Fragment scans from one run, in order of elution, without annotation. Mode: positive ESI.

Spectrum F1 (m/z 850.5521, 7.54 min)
125.102, 6 / 146.982, 100 / 148.988, 7 / 184.074, 70 / 208.060, 5 / 265.253, 8 / 302.200, 5 / 413.249, 5 / 451.299, 5 / 452.321, 5 / 465.252, 7 / 467.237, 12 / 577.461, 10 / 577.496, 10 / 577.529, 18 / 578.522, 10 / 579.495, 7 / 599.500, 47 / 599.570, 5 / 600.491, 25 / 670.434, 5 / 723.500, 55 / 724.474, 12 / 724.522, 17 / 725.508, 7 / 780.528, 8 / 780.561, 8 / 782.320, 5 / 782.440, 5 / 782.579, 80 / 783.380, 5 / 783.470, 8 / 783.578, 50 / 784.577, 16 / 848.512, 6 / 848.567, 6

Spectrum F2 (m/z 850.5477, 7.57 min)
104.110, 8 / 146.982, 84 / 151.036, 7 / 184.038, 8 / 184.074, 100 / 194.118, 7 / 200.157, 7 / 238.019, 6 / 327.222, 7 / 407.270, 7 / 480.183, 6 / 577.524, 18 / 578.538, 6 / 579.515, 7 / 599.500, 43 / 600.520, 18 / 601.525, 10 / 665.471, 7 / 722.475, 6 / 723.424, 24 / 723.499, 40 / 724.408, 7 / 724.484, 20 / 777.380, 9 / 777.495, 13 / 778.503, 12 / 779.518, 8 / 781.554, 12 / 782.566, 90 / 783.498, 11 / 783.569, 40 / 784.559, 10 / 809.614, 6 / 813.490, 10 / 815.508, 7 / 816.486, 8

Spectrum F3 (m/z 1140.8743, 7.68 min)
146.982, 12 / 184.076, 7 / 577.511, 5 / 599.501, 12 / 723.498, 24 / 724.493, 9 / 780.535, 5 / 782.423, 5 / 782.566, 100 / 783.573, 46 / 784.573, 10 / 808.586, 5

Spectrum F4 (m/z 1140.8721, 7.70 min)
146.982, 21 / 184.071, 21 / 577.517, 9 / 579.516, 4 / 599.456, 5 / 599.509, 17 / 600.502, 5 / 723.336, 5 / 723.494, 23 / 724.493, 10 / 725.492, 4 / 725.539, 4 / 780.515, 5 / 780.560, 4 / 782.382, 6 / 782.564, 100 / 783.572, 49 / 784.559, 13 / 784.587, 15 / 785.518, 4 / 785.558, 4 / 785.619, 3 / 808.584, 9 / 809.602, 6 / 810.597, 9 / 811.615, 5 / 832.579, 5 / 833.584, 5

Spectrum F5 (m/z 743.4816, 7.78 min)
184.027, 5 / 184.074, 93 / 185.074, 3 / 349.277, 3 / 377.265, 3 / 675.480, 20 / 705.428, 5 / 705.485, 11 / 706.493, 3 / 707.507, 100 / 708.512, 51 / 709.516, 13 / 710.509, 4 / 711.451, 7 / 740.515, 3 / 743.485, 23

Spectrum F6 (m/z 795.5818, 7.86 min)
146.980, 15 / 184.073, 100 / 185.077, 7 / 599.493, 7 / 600.511, 3 / 625.520, 7 / 723.503, 7 / 724.496, 4 / 749.509, 6 / 782.567, 14 / 783.568, 8 / 786.605, 4 / 793.557, 4

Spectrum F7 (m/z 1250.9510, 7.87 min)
146.981, 7 / 184.071, 8 / 625.520, 8 / 723.492, 4 / 749.421, 5 / 749.512, 16 / 750.509, 10 / 751.531, 3 / 782.566, 12 / 783.570, 6 / 808.380, 3 / 808.582, 100 / 809.433, 4 / 809.586, 52 / 810.497, 5 / 810.596, 29 / 811.583, 6 / 832.532, 4 / 832.584, 8

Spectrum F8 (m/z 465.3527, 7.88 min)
121.055, 4 / 154.048, 4 / 184.056, 4 / 239.124, 4 / 405.245, 4 / 463.329, 7 / 465.354, 100

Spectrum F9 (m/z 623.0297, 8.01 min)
247.942, 7 / 262.121, 5 / 266.997, 5 / 269.934, 6 / 285.909, 4 / 287.932, 4 / 289.946, 11 / 290.927, 5 / 291.935, 5 / 292.922, 6 / 311.297, 5 / 331.004, 5 / 331.950, 15 / 333.943, 5 / 351.955, 11 / 352.950, 5 / 353.958, 6 / 371.963, 6 / 393.973, 21 / 395.964, 6 / 413.924, 5 / 413.981, 21 / 415.968, 10 / 434.960, 5 / 455.990, 15 / 475.985, 34 / 477.989, 34 / 478.949, 5 / 479.013, 5 / 479.996, 4 / 540.009, 100 / 541.008, 11 / 558.015, 30 / 559.028, 5 / 620.449, 5 / 623.034, 89

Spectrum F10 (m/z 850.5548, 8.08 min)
121.103, 7 / 146.981, 100 / 164.992, 16 / 184.075, 56 / 206.207, 5 / 467.253, 6 / 488.846, 5 / 526.327, 9 / 577.513, 25 / 578.508, 5 / 597.489, 5 / 599.445, 23 / 599.501, 46 / 600.435, 9 / 600.495, 21 / 601.444, 5 / 663.538, 5 / 664.498, 6 / 664.546, 5 / 721.470, 7 / 723.387, 9 / 723.490, 43 / 724.486, 17 / 725.495, 13 / 726.508, 5 / 780.558, 12 / 782.419, 12 / 782.461, 12 / 782.565, 78 / 783.436, 5 / 783.570, 38 / 784.512, 11 / 784.562, 10 / 788.536, 6 / 808.585, 5 / 847.623, 5

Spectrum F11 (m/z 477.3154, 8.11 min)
135.000, 16 / 153.054, 47 / 154.081, 5 / 171.062, 7 / 193.051, 5 / 251.045, 5 / 253.066, 11 / 365.132, 10 / 365.192, 26 / 366.200, 7 / 417.288, 5 / 477.312, 100

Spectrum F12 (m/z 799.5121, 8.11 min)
146.982, 17 / 184.072, 100 / 185.072, 4 / 413.262, 4 / 625.511, 4 / 749.513, 5 / 763.532, 12 / 764.535, 5 / 795.562, 8 / 796.563, 11 / 797.574, 3 / 799.510, 6

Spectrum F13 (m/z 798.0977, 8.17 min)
146.983, 18 / 184.073, 100 / 185.077, 4 / 405.300, 5 / 413.264, 4 / 599.499, 4 / 600.493, 3 / 625.515, 8 / 626.518, 3 / 723.495, 7 / 749.513, 6 / 750.514, 4 / 763.538, 4 / 782.574, 15 / 783.573, 8 / 786.603, 7 / 787.596, 4 / 795.562, 23 / 796.571, 15

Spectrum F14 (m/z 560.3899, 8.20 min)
107.046, 8 / 115.038, 5 / 151.074, 8 / 164.121, 6 / 176.066, 6 / 179.082, 9 / 190.124, 36 / 196.140, 6 / 197.080, 12 / 208.128, 13 / 215.089, 6 / 216.101, 8 / 217.101, 12 / 236.125, 25 / 254.143, 26 / 255.141, 10 / 276.118, 5 / 303.145, 9 / 303.159, 10 / 305.168, 6 / 336.141, 14 / 337.122, 6 / 387.211, 9 / 388.241, 33 / 389.250, 8 / 446.234, 7 / 448.201, 6 / 448.259, 31 / 498.350, 7 / 500.365, 32 / 501.364, 28 / 502.362, 8 / 557.436, 9 / 558.353, 12 / 558.388, 10 / 560.393, 100

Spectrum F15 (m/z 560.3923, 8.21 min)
146.118, 7 / 163.119, 7 / 179.073, 7 / 181.125, 13 / 184.077, 6 / 190.120, 8 / 197.082, 9 / 216.093, 10 / 221.043, 6 / 236.123, 32 / 252.115, 8 / 254.134, 23 / 274.099, 6 / 303.136, 6 / 388.252, 22 / 389.237, 16 / 446.254, 5 / 448.264, 25 / 449.264, 9 / 500.290, 5 / 500.362, 41 / 501.332, 5 / 501.376, 8 / 558.358, 10 / 558.449, 7 / 560.384, 100

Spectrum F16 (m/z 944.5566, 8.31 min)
123.061, 5 / 146.942, 5 / 146.981, 47 / 184.072, 9 / 355.043, 5 / 437.311, 5 / 480.336, 5 / 486.340, 8 / 520.270, 5 / 526.328, 6 / 603.538, 26 / 604.489, 5 / 604.545, 10 / 622.515, 5 / 625.518, 42 / 626.483, 8 / 626.531, 13 / 627.496, 12 / 749.331, 5 / 749.515, 41 / 750.520, 18 / 751.527, 10 / 782.546, 9 / 783.572, 7 / 806.533, 5 / 808.583, 100 / 809.458, 6 / 809.587, 42 / 810.497, 6 / 810.577, 15 / 811.571, 8 / 811.645, 5 / 832.603, 5 / 944.564, 8

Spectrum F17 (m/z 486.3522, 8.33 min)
95.086, 3 / 187.943, 3 / 195.071, 4 / 262.105, 13 / 263.108, 3 / 272.038, 3 / 374.145, 3 / 374.225, 54 / 375.155, 3 / 375.230, 14 / 408.283, 2 / 483.385, 4 / 486.351, 100

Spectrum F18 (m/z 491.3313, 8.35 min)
121.058, 2 / 123.097, 2 / 153.108, 2 / 229.179, 2 / 267.046, 2 / 267.084, 6 / 294.748, 2 / 347.173, 2 / 376.234, 2 / 379.151, 4 / 379.210, 39 / 380.212, 8 / 381.216, 3 / 398.362, 2 / 488.355, 3 / 491.330, 100

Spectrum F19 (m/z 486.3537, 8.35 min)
123.074, 4 / 149.060, 8 / 228.203, 6 / 228.234, 5 / 262.099, 8 / 374.225, 34 / 375.227, 10 / 421.275, 4 / 428.768, 4 / 483.359, 5 / 484.343, 6 / 486.352, 100

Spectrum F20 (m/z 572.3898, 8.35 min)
157.107, 5 / 174.121, 4 / 175.126, 6 / 202.119, 19 / 220.130, 18 / 221.129, 5 / 230.108, 5 / 247.108, 6 / 248.086, 11 / 248.126, 21 / 249.127, 6 / 266.139, 49 / 267.139, 16 / 284.276, 15 / 285.291, 5 / 288.125, 12 / 289.117, 4 / 311.300, 9 / 312.303, 9 / 312.336, 5 / 317.168, 7 / 331.232, 7 / 348.137, 7 / 400.241, 37 / 401.259, 7 / 460.199, 6 / 460.264, 47 / 461.276, 8 / 462.302, 6 / 512.358, 18 / 513.281, 6 / 513.369, 12 / 569.504, 5 / 570.433, 6 / 570.603, 5 / 572.391, 100

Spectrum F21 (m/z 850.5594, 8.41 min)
146.956, 10 / 146.983, 100 / 164.990, 12 / 184.074, 36 / 265.254, 6 / 441.245, 11 / 467.265, 6 / 575.487, 10 / 577.425, 7 / 577.514, 17 / 578.496, 11 / 597.468, 9 / 599.400, 6 / 599.501, 52 / 600.496, 11 / 600.517, 12 / 601.504, 6 / 663.528, 7 / 664.516, 6 / 668.597, 6 / 685.510, 7 / 721.482, 17 / 722.495, 12 / 723.494, 51 / 724.488, 15 / 725.495, 7 / 780.508, 12 / 780.556, 25 / 781.547, 12 / 782.382, 8 / 782.439, 12 / 782.566, 93 / 783.566, 54 / 784.576, 6 / 785.568, 7 / 794.577, 6

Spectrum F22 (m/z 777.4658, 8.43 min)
146.981, 47 / 164.993, 3 / 184.073, 100 / 185.077, 7 / 575.502, 13 / 576.500, 4 / 577.511, 5 / 597.486, 27 / 598.478, 7 / 599.501, 8 / 703.394, 4 / 703.513, 43 / 704.521, 19 / 705.523, 4 / 721.481, 17 / 722.485, 6 / 723.507, 4 / 739.495, 7 / 740.488, 3 / 741.497, 5 / 775.463, 6 / 777.455, 3

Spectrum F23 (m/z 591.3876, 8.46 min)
107.089, 6 / 149.063, 6 / 167.075, 10 / 179.099, 6 / 185.082, 14 / 192.968, 7 / 193.051, 8 / 195.062, 12 / 211.055, 13 / 212.069, 7 / 213.037, 8 / 213.074, 50 / 229.074, 12 / 253.049, 6 / 281.293, 5 / 287.183, 6 / 307.183, 19 / 367.142, 17 / 368.133, 8 / 405.175, 6 / 418.260, 7 / 419.241, 14 / 421.267, 8 / 479.096, 8 / 479.188, 12 / 479.263, 50 / 480.220, 7 / 480.262, 10 / 481.270, 22 / 531.357, 7 / 533.319, 6 / 533.375, 23 / 535.308, 6 / 589.433, 11 / 591.380, 100

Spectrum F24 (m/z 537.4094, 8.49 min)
147.995, 1 / 195.062, 2 / 197.113, 4 / 200.954, 2 / 255.152, 9 / 256.162, 2 / 283.249, 2 / 311.291, 2 / 502.212, 2 / 502.249, 2 / 537.409, 100

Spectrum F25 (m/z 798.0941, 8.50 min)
146.982, 24 / 184.073, 100 / 185.075, 6 / 599.492, 6 / 613.507, 3 / 625.511, 11 / 626.516, 4 / 627.524, 3 / 723.488, 9 / 737.504, 5 / 749.510, 8 / 750.501, 4 / 763.534, 3 / 780.545, 4 / 782.566, 18 / 783.576, 7 / 786.603, 6 / 787.607, 6 / 796.578, 10

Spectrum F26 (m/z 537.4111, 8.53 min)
200.954, 11 / 226.874, 5 / 255.152, 11 / 256.160, 5 / 256.232, 5 / 256.262, 16 / 284.288, 10 / 284.940, 5 / 311.297, 12 / 502.253, 11 / 537.411, 100

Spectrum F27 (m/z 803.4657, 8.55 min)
146.981, 100 / 164.994, 6 / 184.071, 85 / 185.080, 8 / 257.187, 9 / 275.197, 24 / 276.209, 7 / 293.211, 6 / 307.227, 6 / 321.241, 9 / 375.246, 14 / 379.247, 15 / 389.263, 6 / 465.237, 7 / 599.504, 7 / 601.523, 16 / 603.533, 27 / 623.505, 34 / 624.505, 9 / 625.409, 6 / 625.517, 58 / 671.492, 6 / 731.404, 10 / 731.513, 46 / 732.510, 18 / 733.511, 5 / 745.492, 5 / 747.498, 23 / 749.426, 6 / 749.515, 46 / 767.461, 14 / 767.501, 21 / 768.496, 9 / 769.495, 7 / 770.484, 6 / 801.524, 6

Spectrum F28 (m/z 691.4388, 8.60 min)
177.091, 6 / 184.073, 10 / 187.070, 5 / 189.094, 9 / 205.085, 21 / 206.093, 5 / 223.096, 7 / 233.080, 23 / 251.090, 100 / 252.092, 14 / 263.138, 4 / 269.100, 46 / 270.106, 5 / 290.138, 8 / 307.152, 6 / 308.148, 23 / 309.155, 5 / 311.117, 5 / 325.161, 7 / 326.161, 5 / 347.146, 5 / 459.275, 5 / 516.324, 10 / 517.325, 5 / 519.271, 7 / 576.353, 7 / 579.316, 10 / 628.456, 19 / 629.449, 12 / 631.420, 21 / 632.391, 6 / 632.426, 8 / 688.474, 74 / 689.382, 6 / 689.478, 43 / 691.438, 95

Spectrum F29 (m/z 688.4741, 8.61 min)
133.102, 4 / 158.977, 4 / 161.098, 5 / 177.087, 6 / 184.072, 5 / 189.132, 5 / 205.080, 17 / 217.102, 4 / 223.094, 6 / 233.081, 14 / 244.128, 8 / 251.093, 68 / 262.147, 5 / 269.102, 33 / 279.086, 5 / 288.120, 4 / 290.142, 10 / 308.141, 29 / 325.157, 7 / 326.111, 4 / 516.327, 13 / 517.341, 5 / 519.294, 8 / 571.411, 5 / 574.347, 7 / 575.350, 4 / 576.344, 9 / 579.325, 10 / 628.448, 35 / 629.462, 18 / 631.411, 18 / 632.418, 6 / 632.456, 4 / 685.396, 4 / 686.462, 14 / 688.474, 100

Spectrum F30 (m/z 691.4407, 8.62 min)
184.071, 4 / 189.083, 5 / 205.083, 27 / 206.095, 5 / 207.107, 5 / 223.096, 9 / 233.079, 23 / 234.143, 6 / 251.042, 7 / 251.092, 100 / 252.091, 15 / 262.128, 7 / 269.100, 26 / 270.104, 10 / 290.135, 11 / 308.103, 5 / 308.150, 12 / 516.332, 7 / 517.324, 6 / 519.273, 10 / 520.308, 6 / 571.407, 4 / 576.344, 7 / 577.360, 5 / 579.318, 7 / 628.436, 13 / 629.457, 12 / 630.460, 5 / 631.418, 15 / 632.353, 5 / 632.431, 11 / 633.411, 5 / 688.398, 9 / 688.477, 67 / 689.477, 46 / 691.435, 78

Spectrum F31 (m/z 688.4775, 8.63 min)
179.064, 5 / 184.076, 7 / 187.078, 5 / 205.070, 12 / 205.090, 14 / 216.100, 6 / 223.092, 5 / 233.077, 16 / 234.157, 5 / 235.101, 4 / 244.128, 5 / 251.082, 30 / 262.142, 8 / 269.104, 33 / 270.102, 4 / 272.123, 4 / 280.134, 4 / 289.194, 6 / 290.132, 10 / 306.133, 6 / 308.147, 15 / 309.150, 12 / 325.171, 5 / 433.252, 5 / 516.327, 7 / 572.414, 4 / 576.305, 7 / 576.353, 19 / 579.314, 6 / 628.451, 24 / 629.462, 12 / 630.438, 6 / 631.419, 19 / 686.412, 11 / 686.450, 20 / 688.475, 100

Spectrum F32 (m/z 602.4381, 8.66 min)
133.067, 4 / 161.061, 4 / 179.017, 3 / 179.062, 3 / 189.054, 5 / 197.083, 7 / 200.958, 6 / 207.059, 16 / 225.077, 50 / 226.080, 10 / 243.087, 5 / 262.921, 2 / 314.305, 2 / 321.135, 5 / 332.208, 3 / 333.182, 3 / 358.161, 3 / 360.174, 4 / 376.171, 5 / 378.153, 3 / 378.185, 8 / 415.318, 3 / 433.219, 10 / 433.262, 14 / 434.231, 5 / 488.287, 7 / 489.306, 4 / 490.313, 23 / 491.314, 8 / 493.260, 15 / 519.354, 3 / 545.376, 18 / 546.379, 3 / 600.321, 3 / 600.414, 15 / 602.439, 100

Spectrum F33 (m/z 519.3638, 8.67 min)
147.110, 1 / 147.128, 1 / 237.150, 1 / 295.114, 7 / 297.103, 1 / 351.188, 1 / 407.136, 1 / 407.190, 6 / 407.236, 34 / 408.243, 8 / 409.192, 1 / 409.252, 2 / 463.314, 1 / 480.277, 1 / 517.277, 1 / 517.386, 16 / 519.363, 100

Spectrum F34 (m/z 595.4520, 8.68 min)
184.893, 3 / 203.115, 3 / 252.872, 3 / 259.919, 4 / 283.258, 19 / 284.268, 4 / 311.288, 14 / 312.264, 4 / 312.297, 10 / 312.327, 18 / 313.202, 9 / 313.332, 5 / 320.868, 3 / 330.319, 4 / 340.357, 15 / 358.373, 3 / 593.403, 3 / 593.462, 2 / 595.456, 100

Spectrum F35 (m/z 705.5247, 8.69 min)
184.073, 16 / 200.958, 5 / 201.958, 2 / 226.947, 6 / 293.141, 3 / 325.139, 2 / 365.185, 3 / 368.305, 2 / 405.264, 3 / 429.255, 2 / 591.336, 2 / 641.470, 4 / 645.447, 4 / 647.494, 3 / 677.497, 2 / 702.435, 5 / 702.469, 6 / 702.578, 3 / 703.360, 5 / 703.394, 4 / 703.491, 14 / 705.527, 100

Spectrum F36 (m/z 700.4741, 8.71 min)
158.974, 3 / 184.074, 5 / 200.955, 3 / 226.951, 9 / 228.144, 7 / 229.113, 4 / 246.150, 6 / 247.155, 3 / 256.134, 12 / 257.131, 3 / 274.145, 10 / 275.154, 5 / 284.117, 2 / 292.155, 7 / 302.139, 18 / 303.146, 2 / 320.147, 40 / 321.156, 5 / 322.145, 3 / 338.162, 4 / 360.319, 3 / 361.329, 3 / 376.209, 3 / 416.172, 3 / 416.206, 7 / 417.223, 3 / 445.241, 3 / 528.326, 24 / 529.326, 4 / 588.354, 14 / 589.342, 4 / 640.455, 25 / 641.463, 11 / 642.449, 2 / 663.497, 4 / 700.477, 100

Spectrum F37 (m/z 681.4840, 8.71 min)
379.241, 4 / 391.281, 3 / 519.365, 13 / 645.353, 4 / 645.507, 100 / 646.509, 57 / 647.506, 11 / 681.475, 9

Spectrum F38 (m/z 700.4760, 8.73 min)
184.074, 2 / 200.949, 2 / 216.105, 2 / 226.949, 8 / 228.138, 3 / 229.120, 3 / 231.156, 2 / 246.151, 5 / 247.158, 3 / 256.134, 6 / 258.150, 2 / 274.145, 10 / 275.144, 3 / 292.156, 5 / 302.137, 10 / 320.146, 31 / 321.105, 2 / 321.157, 6 / 338.162, 2 / 376.191, 2 / 416.198, 4 / 445.238, 3 / 528.267, 2 / 528.328, 13 / 529.333, 3 / 585.387, 2 / 588.338, 14 / 589.273, 2 / 589.357, 4 / 640.464, 15 / 641.453, 7 / 642.464, 2 / 697.507, 3 / 698.473, 2 / 698.508, 2 / 700.473, 100

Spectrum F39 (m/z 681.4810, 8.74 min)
135.006, 5 / 157.105, 4 / 228.154, 4 / 256.111, 3 / 270.970, 3 / 320.156, 4 / 379.233, 6 / 517.676, 3 / 519.371, 10 / 520.381, 5 / 645.351, 8 / 645.502, 100 / 646.507, 54 / 647.472, 10 / 647.519, 7 / 648.520, 4 / 678.481, 3 / 679.419, 3 / 679.462, 4 / 679.526, 5 / 681.485, 18

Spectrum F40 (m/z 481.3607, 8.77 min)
158.957, 83 / 184.892, 100 / 219.061, 83 / 439.375, 84 / 441.294, 97

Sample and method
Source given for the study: animalia
Mass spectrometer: maXis
Preparation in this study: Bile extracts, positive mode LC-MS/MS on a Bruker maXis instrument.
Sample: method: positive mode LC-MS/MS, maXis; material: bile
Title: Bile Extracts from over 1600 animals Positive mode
